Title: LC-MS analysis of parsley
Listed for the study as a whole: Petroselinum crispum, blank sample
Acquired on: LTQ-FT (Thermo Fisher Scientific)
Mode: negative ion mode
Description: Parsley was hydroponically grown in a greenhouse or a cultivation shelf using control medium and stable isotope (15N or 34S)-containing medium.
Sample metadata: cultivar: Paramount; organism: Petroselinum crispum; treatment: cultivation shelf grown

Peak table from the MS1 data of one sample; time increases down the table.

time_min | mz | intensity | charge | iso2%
47.16 | 569.354 | 5.2e4 | 1 | -
47.16 | 497.166 | 3.5e4 | 1 | -
47.16 | 865.241 | 3.1e4 | 1 | -
47.16 | 1009.320 | 2.8e4 | 1 | -
47.16 | 791.241 | 2.1e4 | 1 | -
47.20 | 633.183 | 5.1e4 | 1 | -
47.20 | 665.136 | 3.1e4 | 1 | -
47.20 | 1103.289 | 3.0e4 | 1 | -
47.20 | 373.140 | 2.7e4 | - | -
47.20 | 789.309 | 2.5e4 | 1 | -
47.23 | 979.311 | 4.4e4 | 1 | -
47.23 | 547.113 | 3.5e4 | 1 | -
47.23 | 583.167 | 2.7e4 | - | -
47.23 | 695.147 | 2.5e4 | 1 | -
47.27 | 371.171 | 8.0e4 | 1 | -
47.27 | 821.251 | 4.2e4 | 1 | -
47.27 | 549.183 | 3.0e4 | 1 | -
47.30 | 571.261 | 7.7e4 | 1 | 11
47.30 | 929.424 | 7.1e4 | 1 | -
47.30 | 721.125 | 4.9e4 | 1 | -
47.30 | 551.271 | 3.9e4 | 1 | -
47.33 | 847.267 | 1.2e5 | 1 | 8
47.33 | 861.377 | 6.9e4 | 1 | -
47.36 | 863.204 | 9.2e4 | 1 | 16
47.39 | 445.208 | 3.4e4 | 1 | -
47.39 | 669.240 | 3.2e4 | 1 | -
47.42 | 853.372 | 5.7e4 | 1 | -
47.42 | 559.167 | 5.0e4 | - | -
47.42 | 523.182 | 3.1e4 | - | -
47.42 | 1109.389 | 2.3e4 | - | -
47.45 | 519.209 | 6.7e4 | 1 | -
47.45 | 927.408 | 2.5e4 | 1 | -
47.45 | 885.400 | 2.4e4 | - | -
47.45 | 1203.437 | 2.3e4 | - | -
47.49 | 1081.248 | 8.5e4 | 1 | -
47.49 | 889.431 | 4.3e4 | 1 | -
47.49 | 941.424 | 4.0e4 | 1 | -
47.49 | 1095.359 | 3.1e4 | 1 | -
47.49 | 881.367 | 2.9e4 | 1 | -
47.49 | 465.198 | 2.8e4 | - | -
